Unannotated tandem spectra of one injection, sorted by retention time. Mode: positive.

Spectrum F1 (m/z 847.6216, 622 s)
310.2937 / 20; 309.2905 / 96; 308.2781 / 28; 307.2748 / 100; 263.2479 / 4; 177.1190 / 10; 133.0914 / 20; 89.0641 / 7

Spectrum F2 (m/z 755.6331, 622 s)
309.2878 / 7; 308.2782 / 22; 307.2752 / 100; 264.2501 / 5; 263.2466 / 18; 245.2361 / 14; 195.1311 / 4; 133.0916 / 6; 89.0644 / 3

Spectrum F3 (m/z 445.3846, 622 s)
445.3845 / 7; 418.3903 / 7; 417.3883 / 23; 307.3108 / 18; 165.0970 / 21; 165.0611 / 23; 163.1542 / 15; 151.0817 / 19; 149.1379 / 20; 140.0842 / 9; 139.0807 / 100; 137.0655 / 21; 135.1221 / 13; 121.1066 / 12; 111.1212 / 8; 111.0847 / 9; 109.1063 / 15; 107.0901 / 14; 97.1052 / 10; 95.0905 / 13; 83.0903 / 9; 81.0741 / 8

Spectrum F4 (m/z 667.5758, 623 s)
309.2861 / 4; 308.2779 / 19; 307.2747 / 100; 264.2508 / 6; 263.2467 / 28; 246.2375 / 4; 245.2354 / 25; 179.1864 / 4; 175.1557 / 4; 165.1706 / 3; 163.1550 / 3; 161.1391 / 4; 149.1389 / 3; 135.1222 / 4; 123.1209 / 5; 121.1067 / 4; 109.1056 / 7; 95.0902 / 6

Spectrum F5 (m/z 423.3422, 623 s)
423.3408 / 34; 271.1781 / 12; 245.1622 / 11; 243.1460 / 19; 231.1474 / 22; 229.1310 / 14; 217.1320 / 11; 205.1304 / 27; 203.1144 / 26; 177.1709 / 20; 177.0983 / 12; 166.0999 / 10; 165.0976 / 100; 163.1536 / 9; 153.0602 / 21; 149.1380 / 16; 149.1010 / 12; 135.1221 / 10; 123.1210 / 12; 121.1057 / 16; 109.1058 / 17; 95.0905 / 9

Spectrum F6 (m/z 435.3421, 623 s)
435.3418 / 100; 433.3243 / 6; 432.4438 / 9; 421.3248 / 23; 417.3289 / 11; 361.2640 / 6; 339.2460 / 13; 323.2126 / 19; 311.2141 / 7; 309.1952 / 13; 297.1969 / 12; 296.1870 / 6; 295.1801 / 22; 291.1900 / 6; 283.1780 / 22; 281.1656 / 10; 269.1635 / 48; 267.1470 / 6; 256.1497 / 15; 255.1482 / 67; 241.1292 / 10; 155.0768 / 17

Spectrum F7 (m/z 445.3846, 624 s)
417.3870 / 22; 307.3100 / 21; 289.2994 / 13; 193.0936 / 9; 175.1182 / 9; 165.0968 / 28; 165.0611 / 19; 163.1535 / 12; 151.0816 / 27; 149.1386 / 20; 139.0810 / 100; 137.0658 / 27; 135.1222 / 15; 135.0862 / 9; 121.1055 / 12; 109.1061 / 16; 107.0897 / 17; 97.1053 / 13; 95.0909 / 16; 93.0747 / 12; 83.0892 / 11; 81.0749 / 11

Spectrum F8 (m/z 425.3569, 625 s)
425.3559 / 17; 423.3409 / 14; 245.1629 / 7; 243.1465 / 11; 231.1458 / 14; 229.1315 / 9; 217.1293 / 7; 205.1297 / 17; 203.1145 / 17; 191.1152 / 6; 189.0994 / 6; 177.0971 / 7; 166.1005 / 8; 165.0974 / 100; 163.1537 / 6; 149.1376 / 14; 149.1028 / 8; 135.1229 / 7; 123.1222 / 6; 121.1058 / 8; 109.1064 / 7; 95.0898 / 7

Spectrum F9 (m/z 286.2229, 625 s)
286.2246 / 19; 200.1548 / 14; 199.1515 / 100; 100.0800 / 20

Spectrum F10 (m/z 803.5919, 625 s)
311.2999 / 6; 310.2940 / 23; 309.2904 / 100; 308.2783 / 20; 307.2742 / 84; 263.2471 / 5; 245.2351 / 4; 185.0838 / 3; 184.0803 / 66; 177.1186 / 10; 133.0915 / 24; 95.0903 / 3; 89.0645 / 7

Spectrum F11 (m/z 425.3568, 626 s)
425.3565 / 25; 423.3440 / 8; 299.2139 / 6; 245.1625 / 8; 243.1469 / 9; 231.1464 / 15; 229.1319 / 7; 217.1303 / 7; 205.1290 / 15; 203.1133 / 17; 191.1137 / 7; 189.0980 / 5; 177.0971 / 7; 166.1005 / 8; 165.0972 / 100; 149.1384 / 10; 149.1011 / 7; 137.1006 / 5; 135.1217 / 5; 123.1215 / 10; 109.1059 / 9; 95.0899 / 8

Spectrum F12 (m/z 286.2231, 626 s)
286.2224 / 17; 200.1532 / 10; 199.1514 / 100; 100.0796 / 25

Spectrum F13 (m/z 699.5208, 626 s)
351.3035 / 3; 335.3059 / 5; 309.2870 / 8; 308.2780 / 24; 307.2739 / 100; 283.2717 / 10; 195.1308 / 4; 177.1193 / 7; 133.0914 / 16; 109.1058 / 3; 95.0906 / 4; 89.0635 / 9

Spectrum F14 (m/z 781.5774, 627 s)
311.3039 / 7; 310.2929 / 21; 309.2902 / 100; 308.2773 / 15; 307.2743 / 79; 263.2469 / 4; 245.2351 / 3; 221.1479 / 3; 177.1185 / 11; 133.0908 / 23; 95.0898 / 3; 89.0642 / 10

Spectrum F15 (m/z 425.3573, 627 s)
425.3557 / 31; 423.3411 / 8; 409.3259 / 5; 299.2128 / 8; 245.1630 / 10; 243.1483 / 8; 241.1305 / 7; 231.1456 / 25; 229.1293 / 7; 217.1292 / 5; 205.1293 / 14; 203.1137 / 21; 191.1151 / 6; 177.0981 / 7; 166.1015 / 7; 165.0972 / 100; 149.1372 / 6; 149.1024 / 11; 137.0996 / 5; 123.1212 / 9; 109.1060 / 9; 95.0883 / 6

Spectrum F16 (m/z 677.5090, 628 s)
351.2999 / 3; 335.3072 / 10; 309.2873 / 7; 308.2787 / 24; 307.2748 / 100; 289.2594 / 4; 283.2747 / 6; 263.2462 / 4; 245.2334 / 4; 195.1309 / 3; 177.1185 / 7; 175.1025 / 3; 161.1407 / 3; 133.0914 / 18; 121.1038 / 4; 109.1055 / 5; 95.0904 / 4; 89.0647 / 15

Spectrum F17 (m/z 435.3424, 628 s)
435.3424 / 100; 422.3280 / 6; 421.3260 / 28; 417.3347 / 8; 361.2665 / 4; 351.2462 / 5; 323.2145 / 13; 311.2150 / 6; 309.1965 / 13; 297.1933 / 12; 296.1857 / 10; 295.1812 / 34; 283.1814 / 14; 282.1692 / 7; 281.1627 / 7; 270.1667 / 5; 269.1635 / 31; 267.1482 / 5; 256.1525 / 13; 255.1472 / 70; 241.1326 / 6; 185.1024 / 4

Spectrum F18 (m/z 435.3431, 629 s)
435.3429 / 100; 422.3303 / 5; 421.3266 / 24; 417.3322 / 7; 351.2455 / 6; 323.2128 / 12; 311.2127 / 6; 309.1976 / 11; 305.2021 / 7; 297.1953 / 10; 296.1846 / 7; 295.1812 / 40; 283.1797 / 17; 282.1703 / 10; 281.1627 / 8; 270.1674 / 6; 269.1648 / 30; 268.1517 / 5; 267.1471 / 6; 256.1516 / 13; 255.1477 / 82; 241.1301 / 10

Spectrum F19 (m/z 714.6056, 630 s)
714.6038 / 47; 325.2875 / 4; 311.3066 / 5; 310.2929 / 5; 309.2899 / 17; 308.2793 / 5; 307.2757 / 24; 287.2265 / 18; 286.2235 / 100; 199.1514 / 19; 166.1003 / 8; 165.0978 / 63; 133.0915 / 5

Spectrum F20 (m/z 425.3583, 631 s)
425.3582 / 24; 245.1626 / 10; 231.1466 / 14; 229.1318 / 5; 219.1458 / 7; 205.1302 / 19; 203.1151 / 13; 191.1146 / 13; 189.1353 / 4; 189.0989 / 5; 177.0983 / 15; 175.1187 / 6; 166.1021 / 7; 165.0977 / 100; 164.0893 / 4; 163.1183 / 10; 149.1016 / 12; 137.1376 / 11; 137.1015 / 5; 123.1217 / 16; 109.1057 / 8; 95.0903 / 10

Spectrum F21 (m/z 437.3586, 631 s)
437.3573 / 56; 435.3431 / 30; 421.3233 / 4; 381.2941 / 3; 339.2456 / 3; 311.2122 / 7; 298.1994 / 3; 297.1964 / 7; 295.1797 / 8; 284.1825 / 4; 283.1801 / 20; 270.1639 / 4; 269.1635 / 25; 268.1582 / 4; 256.1531 / 19; 255.1483 / 100; 241.1342 / 5; 240.1247 / 5; 239.1527 / 4; 189.0986 / 3

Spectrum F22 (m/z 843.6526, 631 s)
843.6511 / 15; 474.4200 / 18; 473.4183 / 49; 455.4056 / 22; 429.3891 / 19; 309.2906 / 10; 308.2783 / 15; 307.2755 / 68; 283.2750 / 10; 221.1475 / 10; 209.1254 / 15; 207.1095 / 20; 205.1301 / 15; 191.1142 / 16; 189.0989 / 14; 177.1192 / 46; 175.1041 / 11; 165.0976 / 25; 163.0829 / 46; 133.0916 / 100; 131.0762 / 11; 89.0647 / 32

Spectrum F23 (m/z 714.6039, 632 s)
714.6046 / 49; 312.3081 / 3; 311.3051 / 12; 309.2911 / 11; 308.2797 / 5; 307.2758 / 22; 287.2271 / 16; 286.2235 / 100; 199.1519 / 25; 166.1013 / 7; 165.0972 / 61; 133.0918 / 7; 89.0643 / 3

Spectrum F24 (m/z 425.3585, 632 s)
425.3585 / 35; 245.1629 / 10; 243.1471 / 7; 231.1468 / 15; 229.1304 / 8; 219.1465 / 7; 205.1299 / 18; 203.1153 / 15; 201.1358 / 5; 191.1138 / 11; 189.0981 / 5; 187.1188 / 5; 177.0978 / 10; 166.1010 / 8; 165.0974 / 100; 163.1188 / 7; 149.1025 / 12; 137.1379 / 16; 137.1019 / 5; 123.1221 / 9; 109.1065 / 7; 95.0901 / 11

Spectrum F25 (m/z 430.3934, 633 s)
430.3968 / 5; 233.1626 / 3; 219.1458 / 7; 206.1331 / 3; 205.1304 / 17; 191.1146 / 17; 187.1192 / 4; 179.1149 / 3; 177.0970 / 15; 175.1195 / 4; 166.1010 / 12; 165.0976 / 100; 163.1183 / 13; 149.1021 / 11; 137.1019 / 6; 135.0858 / 4

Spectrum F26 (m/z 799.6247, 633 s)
799.6236 / 13; 474.4219 / 22; 473.4171 / 54; 455.4056 / 16; 429.3907 / 19; 309.2894 / 28; 308.2791 / 22; 307.2755 / 100; 283.2748 / 37; 209.1259 / 14; 207.1102 / 28; 205.1310 / 19; 191.1132 / 21; 189.0985 / 16; 184.0804 / 43; 177.1193 / 46; 175.1037 / 11; 165.0971 / 28; 163.0817 / 57; 133.0914 / 96; 89.0644 / 37; 87.0486 / 12

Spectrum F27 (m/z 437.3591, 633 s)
437.3571 / 54; 435.3426 / 100; 422.3285 / 5; 421.3253 / 14; 417.3304 / 5; 339.2456 / 6; 323.2127 / 10; 309.1974 / 13; 297.1953 / 16; 296.1831 / 7; 295.1809 / 30; 284.1814 / 6; 283.1783 / 26; 282.1721 / 9; 281.1609 / 4; 270.1651 / 6; 269.1649 / 43; 257.1593 / 5; 256.1505 / 20; 255.1475 / 94; 241.1315 / 10; 172.0821 / 6

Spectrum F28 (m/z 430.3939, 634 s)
430.3955 / 5; 427.3718 / 4; 255.1491 / 4; 233.1608 / 3; 219.1465 / 6; 205.1311 / 16; 204.1200 / 4; 203.1144 / 3; 201.1372 / 3; 191.1141 / 11; 179.1130 / 3; 177.0986 / 16; 175.1181 / 4; 166.1015 / 13; 165.0978 / 100; 163.1178 / 11; 149.1018 / 12; 137.1016 / 6; 135.0867 / 4

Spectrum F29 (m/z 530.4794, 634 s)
528.4662 / 4; 445.4136 / 3; 444.4093 / 20; 443.4069 / 60; 219.1481 / 4; 180.1175 / 12; 179.1142 / 100; 177.0973 / 4

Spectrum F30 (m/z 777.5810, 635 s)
777.5809 / 100; 310.2931 / 4; 309.2918 / 19; 308.2791 / 12; 307.2753 / 50; 284.2778 / 5; 283.2745 / 31; 239.1595 / 2; 195.1339 / 2; 177.1207 / 5; 133.0923 / 10; 89.0640 / 5

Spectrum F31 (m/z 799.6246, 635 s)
473.4161 / 5; 309.2897 / 14; 308.2796 / 21; 307.2761 / 100; 297.2914 / 4; 283.2739 / 13; 263.2502 / 4; 245.2368 / 3; 185.0847 / 3; 184.0814 / 49; 177.1193 / 13; 163.0844 / 5; 133.0921 / 26; 109.1062 / 3; 89.0645 / 12; 87.0487 / 3

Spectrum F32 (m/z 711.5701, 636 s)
474.4216 / 21; 473.4191 / 53; 429.3880 / 20; 307.2763 / 43; 286.2245 / 72; 283.2753 / 52; 251.1390 / 15; 219.1474 / 14; 209.1257 / 24; 207.1102 / 41; 205.1311 / 28; 199.1524 / 17; 191.1154 / 35; 189.0994 / 17; 177.1194 / 30; 177.1008 / 15; 175.1048 / 16; 165.0983 / 93; 163.0826 / 100; 133.0915 / 82; 131.0770 / 14; 89.0649 / 37

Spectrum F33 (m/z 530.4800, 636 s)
528.4597 / 4; 445.4117 / 3; 444.4102 / 21; 443.4070 / 56; 219.1471 / 3; 180.1173 / 14; 179.1147 / 100

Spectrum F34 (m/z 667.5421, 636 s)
667.5399 / 18; 474.4242 / 24; 473.4191 / 63; 429.3915 / 19; 307.2772 / 25; 251.1385 / 18; 219.1489 / 18; 209.1269 / 33; 207.1107 / 50; 205.1309 / 31; 191.1143 / 38; 189.0969 / 15; 177.1183 / 25; 177.1019 / 17; 175.1042 / 24; 165.0982 / 69; 163.0825 / 100; 151.0826 / 16; 133.0920 / 66; 131.0760 / 20; 89.0647 / 25; 87.0494 / 16

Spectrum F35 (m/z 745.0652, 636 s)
310.2961 / 20; 309.2919 / 100; 308.2816 / 22; 307.2758 / 98; 245.2339 / 3; 177.1200 / 6; 133.0909 / 15; 109.1072 / 3; 95.0895 / 4; 89.0636 / 7

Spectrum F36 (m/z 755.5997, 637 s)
473.4198 / 5; 310.2934 / 7; 309.2910 / 38; 308.2803 / 23; 307.2759 / 100; 284.2770 / 13; 283.2740 / 44; 245.2353 / 3; 195.1253 / 3; 177.1201 / 9; 175.1042 / 4; 165.0985 / 3; 163.0835 / 7; 151.1526 / 3; 133.0908 / 24; 95.0896 / 3; 89.0652 / 11; 87.0488 / 3

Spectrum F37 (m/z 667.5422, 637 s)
474.4248 / 7; 473.4210 / 23; 429.3936 / 8; 308.2766 / 8; 307.2760 / 57; 284.2794 / 15; 283.2757 / 100; 251.1382 / 12; 209.1250 / 17; 207.1104 / 20; 205.1293 / 8; 191.1142 / 12; 189.1012 / 9; 177.1189 / 16; 177.1025 / 10; 165.0972 / 24; 163.0826 / 52; 137.0657 / 9; 133.0932 / 24; 131.0746 / 8; 89.0646 / 21; 87.0492 / 7

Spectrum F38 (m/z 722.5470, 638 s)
311.2949 / 3; 310.2944 / 31; 309.2914 / 99; 308.2755 / 16; 307.2765 / 100; 283.2657 / 3; 263.2473 / 4; 245.2392 / 4; 177.1179 / 8; 173.1422 / 3; 133.0937 / 18; 123.1227 / 4; 89.0650 / 10

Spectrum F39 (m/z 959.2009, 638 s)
351.3041 / 3; 312.3092 / 9; 311.3079 / 46; 309.2899 / 5; 308.2796 / 22; 307.2767 / 100; 289.2654 / 3; 221.1477 / 3; 177.1195 / 11; 133.0919 / 23; 89.0646 / 7

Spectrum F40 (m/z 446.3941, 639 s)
429.3863 / 43; 428.3831 / 100; 218.1371 / 23; 217.1314 / 46; 205.1304 / 15; 204.1214 / 49; 203.1160 / 95; 191.1146 / 13; 190.1045 / 16; 189.0997 / 35; 179.1141 / 19; 177.0975 / 26; 176.0909 / 47; 175.0821 / 16; 165.0983 / 84; 164.0912 / 38; 161.0674 / 10; 151.0830 / 23; 139.0832 / 39; 137.1435 / 9; 137.0656 / 9; 107.0904 / 10

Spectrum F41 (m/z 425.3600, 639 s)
425.3598 / 8; 245.1636 / 5; 231.1467 / 6; 219.1472 / 5; 205.1311 / 15; 203.1152 / 7; 191.1147 / 10; 179.1134 / 3; 177.0986 / 12; 175.1190 / 4; 166.1027 / 7; 165.0980 / 100; 164.0892 / 3; 163.1176 / 8; 149.1033 / 10; 137.1036 / 4

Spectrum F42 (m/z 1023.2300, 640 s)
351.3057 / 5; 311.3065 / 5; 309.2888 / 6; 308.2787 / 20; 307.2755 / 100; 289.2642 / 4; 221.1482 / 5; 177.1196 / 18; 175.1046 / 3; 133.0915 / 36; 89.0649 / 10

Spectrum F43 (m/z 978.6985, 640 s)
351.3044 / 3; 333.2922 / 4; 312.3117 / 3; 311.3076 / 13; 309.2880 / 5; 308.2809 / 22; 307.2762 / 100; 289.2647 / 4; 221.1480 / 7; 177.1191 / 22; 175.1048 / 3; 145.0921 / 4; 134.0949 / 3; 133.0921 / 46; 89.0644 / 12

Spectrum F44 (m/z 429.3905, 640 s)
429.3889 / 8; 401.3578 / 4; 233.1607 / 4; 219.1457 / 5; 205.1298 / 18; 203.1165 / 5; 191.1147 / 13; 177.0983 / 13; 175.1198 / 5; 166.1024 / 13; 165.0981 / 100; 164.0903 / 3; 163.1189 / 9; 151.0810 / 3; 149.1034 / 10; 137.1024 / 4

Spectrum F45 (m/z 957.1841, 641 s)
311.3083 / 10; 309.2876 / 5; 308.2789 / 19; 307.2760 / 100; 263.2485 / 3; 221.1463 / 3; 177.1195 / 18; 175.1046 / 4; 145.0927 / 3; 133.0922 / 35; 89.0643 / 12

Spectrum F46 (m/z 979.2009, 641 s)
351.3037 / 4; 333.2921 / 3; 311.3072 / 7; 309.2884 / 7; 308.2788 / 19; 307.2760 / 100; 221.1480 / 5; 177.1194 / 17; 145.0924 / 3; 133.0920 / 39; 131.0757 / 3; 89.0641 / 11

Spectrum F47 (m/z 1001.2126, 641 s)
309.2888 / 4; 308.2799 / 21; 307.2757 / 100; 221.1483 / 3; 177.1197 / 15; 133.0918 / 29; 89.0648 / 11

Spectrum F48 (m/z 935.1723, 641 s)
351.3022 / 4; 311.3070 / 10; 309.2866 / 5; 308.2795 / 22; 307.2763 / 100; 289.2647 / 4; 263.2481 / 3; 221.1476 / 5; 177.1198 / 23; 175.1033 / 4; 133.0919 / 41; 89.0644 / 14

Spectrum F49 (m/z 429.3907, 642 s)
429.3900 / 9; 427.3748 / 5; 231.1465 / 5; 219.1454 / 6; 217.1319 / 4; 205.1312 / 15; 204.1185 / 3; 203.1150 / 22; 201.1356 / 3; 191.1141 / 15; 189.1331 / 4; 189.1006 / 4; 187.1206 / 5; 177.0977 / 14; 175.1200 / 6; 166.1015 / 13; 165.0977 / 100; 164.0898 / 5; 163.1178 / 8; 149.1035 / 10; 139.0836 / 4; 137.1021 / 8

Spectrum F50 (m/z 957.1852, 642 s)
311.3065 / 5; 309.2891 / 4; 308.2798 / 20; 307.2759 / 100; 221.1481 / 5; 177.1194 / 16; 133.0917 / 32; 89.0648 / 9

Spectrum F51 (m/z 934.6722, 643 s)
351.3049 / 4; 311.3063 / 7; 309.2853 / 4; 308.2791 / 23; 307.2761 / 100; 221.1471 / 5; 177.1199 / 17; 175.1038 / 3; 145.0914 / 4; 134.0941 / 4; 133.0920 / 34; 131.0760 / 4; 89.0645 / 11

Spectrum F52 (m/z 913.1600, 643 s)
311.3073 / 6; 309.2850 / 4; 308.2793 / 20; 307.2761 / 100; 221.1483 / 3; 177.1194 / 14; 133.0916 / 35; 89.0648 / 13

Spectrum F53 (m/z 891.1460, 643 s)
312.3110 / 4; 311.3080 / 15; 309.2872 / 4; 308.2788 / 22; 307.2759 / 100; 221.1480 / 4; 177.1194 / 19; 175.1046 / 3; 145.0913 / 4; 133.0917 / 37; 131.0766 / 3; 89.0644 / 11

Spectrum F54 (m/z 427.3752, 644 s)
427.3776 / 29; 245.1635 / 16; 231.1498 / 17; 219.1484 / 13; 217.1320 / 7; 205.1314 / 16; 204.1194 / 8; 203.1156 / 47; 201.1372 / 5; 191.1145 / 16; 189.1351 / 8; 189.0986 / 8; 187.1172 / 5; 177.0989 / 18; 175.1178 / 8; 166.1002 / 8; 165.0978 / 100; 164.0897 / 7; 163.1192 / 6; 163.0823 / 5; 149.1029 / 13; 137.1011 / 6

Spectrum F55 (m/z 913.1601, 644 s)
311.3086 / 4; 309.2872 / 5; 308.2796 / 20; 307.2758 / 100; 221.1472 / 4; 177.1194 / 18; 145.0913 / 3; 133.0920 / 34; 131.0764 / 3; 89.0650 / 13

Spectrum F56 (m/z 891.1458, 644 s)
351.3021 / 3; 311.3081 / 10; 309.2853 / 4; 308.2791 / 20; 307.2758 / 100; 263.2469 / 3; 221.1478 / 4; 177.1197 / 18; 175.1046 / 4; 145.0923 / 3; 133.0918 / 33; 89.0642 / 12

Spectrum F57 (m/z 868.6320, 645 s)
351.3053 / 4; 312.3107 / 4; 311.3062 / 18; 309.2883 / 4; 308.2807 / 22; 307.2764 / 100; 263.2486 / 4; 245.2351 / 4; 221.1452 / 3; 177.1189 / 16; 175.1043 / 5; 151.1559 / 3; 134.0952 / 4; 133.0915 / 35; 89.0650 / 11

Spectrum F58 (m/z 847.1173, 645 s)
312.3130 / 5; 311.3118 / 14; 309.2858 / 4; 308.2780 / 10; 307.2743 / 100; 307.2285 / 6; 245.2370 / 6; 221.1483 / 8; 177.1191 / 15; 175.1060 / 4; 133.0921 / 37; 133.0719 / 5; 131.0770 / 5; 95.0913 / 9; 89.0633 / 11

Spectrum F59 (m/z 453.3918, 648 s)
453.3919 / 100; 229.1337 / 3; 215.1126 / 2; 189.1010 / 13; 188.0907 / 9; 187.0829 / 32

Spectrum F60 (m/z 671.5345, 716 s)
671.5349 / 100; 671.4156 / 4

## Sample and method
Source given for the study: food metagenome
Mass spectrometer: maXis
Method: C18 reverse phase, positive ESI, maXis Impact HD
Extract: ethanol-water
Dataset: GFOP - Food - Plate1-26;28
